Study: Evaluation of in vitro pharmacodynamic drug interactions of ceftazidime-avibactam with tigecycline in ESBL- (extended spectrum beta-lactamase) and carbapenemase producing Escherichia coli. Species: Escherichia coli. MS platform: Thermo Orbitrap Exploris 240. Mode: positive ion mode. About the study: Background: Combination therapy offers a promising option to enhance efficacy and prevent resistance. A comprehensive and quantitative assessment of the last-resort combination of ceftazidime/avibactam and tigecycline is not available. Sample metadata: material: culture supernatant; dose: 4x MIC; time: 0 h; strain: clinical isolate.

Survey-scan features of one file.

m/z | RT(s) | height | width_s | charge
614.271 | 280 | 8.3e5 | 10 | -
187.144 | 281 | 2.9e6 | 18 | -
228.417 | 281 | 1.4e6 | 10 | -
541.297 | 281 | 6.0e5 | 26 | -
333.144 | 282 | 2.2e6 | 9 | -
250.130 | 282 | 2.1e6 | 14 | -
595.275 | 282 | 1.6e6 | 11 | -
561.291 | 282 | 1.1e6 | 8 | -
263.123 | 282 | 9.9e5 | 11 | -
263.116 | 282 | 7.2e5 | 7 | -
264.136 | 283 | 5.6e6 | 4 | -
263.126 | 283 | 2.8e6 | 10 | -
263.153 | 283 | 2.2e6 | 18 | -
166.080 | 283 | 2.1e6 | 18 | -
523.239 | 283 | 8.4e5 | 19 | -
452.250 | 283 | 6.5e5 | 23 | -
491.286 | 284 | 6.0e6 | 15 | -
263.196 | 284 | 2.4e6 | 13 | -
251.136 | 284 | 1.6e6 | 15 | -
236.092 | 284 | 1.1e6 | 14 | -
538.258 | 284 | 1.0e6 | 15 | -
554.318 | 284 | 7.0e5 | 34 | -
314.207 | 284 | 2.6e6 | 27 | -
471.292 | 284 | 1.3e6 | 20 | -
120.083 | 284 | 1.2e6 | 14 | -
600.323 | 284 | 1.2e6 | 32 | -
596.279 | 284 | 7.7e5 | 8 | -
118.065 | 284 | 7.5e5 | 11 | -
166.091 | 285 | 4.4e6 | 12 | -
103.054 | 285 | 4.3e6 | 7 | 1
166.082 | 285 | 3.7e6 | 9 | -
285.121 | 285 | 3.0e6 | 13 | 1
229.149 | 285 | 1.8e6 | 14 | -
166.115 | 285 | 1.8e6 | 12 | -
166.058 | 285 | 1.4e6 | 8 | -
166.094 | 285 | 1.1e6 | 13 | -
245.128 | 285 | 9.7e5 | 13 | -
149.060 | 286 | 6.9e6 | 15 | 1
525.270 | 286 | 6.7e6 | 13 | 1
537.255 | 286 | 2.6e6 | 17 | -
